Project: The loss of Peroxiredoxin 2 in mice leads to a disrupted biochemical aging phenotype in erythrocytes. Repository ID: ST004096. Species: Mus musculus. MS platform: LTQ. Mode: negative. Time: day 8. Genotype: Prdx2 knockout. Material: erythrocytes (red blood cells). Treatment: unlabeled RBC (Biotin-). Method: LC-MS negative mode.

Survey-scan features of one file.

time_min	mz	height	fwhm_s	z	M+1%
6.30	459.1	2.3e3	3	-	-
6.30	436.6	1.8e3	4	-	-
6.30	342.1	1.8e3	9	-	-
6.30	434.7	1.7e3	2	-	-
6.31	385.9	4.4e3	4	-	-
6.31	110.2	3.2e3	12	-	-
6.31	857.0	2.6e3	2	-	-
6.31	374.9	2.5e3	6	-	-
6.31	486.5	2.3e3	3	-	-
6.31	462.9	2.2e3	11	-	-
6.31	432.8	1.9e3	3	-	-
6.31	500.8	1.9e3	2	-	-
6.32	440.5	6.8e3	8	-	-
6.32	484.4	5.7e3	3	-	-
6.32	378.4	5.0e3	5	-	-
6.32	460.6	4.6e3	10	1	46
6.32	265.1	4.2e3	5	-	-
6.32	430.7	3.2e3	6	-	-
6.32	490.6	3.2e3	3	-	-
6.32	396.0	2.4e3	10	-	-
6.32	450.8	1.6e3	5	-	-
6.32	824.9	1.4e3	7	-	-
6.32	144.3	1.5e4	6	-	-
6.32	334.6	8.3e3	6	-	-
6.32	372.1	5.2e3	6	-	-
6.32	455.9	2.5e3	5	-	-
6.32	456.8	2.5e3	1	-	-
6.32	478.9	1.9e3	4	-	-
6.32	437.4	1.7e3	6	-	-
6.32	483.0	1.7e3	3	-	-
6.32	473.9	1.5e3	4	-	-
6.33	312.5	6.9e3	5	-	-
6.33	398.6	6.8e3	3	-	-
6.33	325.2	5.1e3	5	-	-
6.33	439.6	4.0e3	4	-	-
6.33	265.8	2.5e3	3	-	-
6.33	443.9	2.4e3	3	-	-
6.33	612.8	1.5e3	7	-	-
6.34	191.3	6.6e3	8	-	-
6.34	376.3	4.8e3	2	-	-
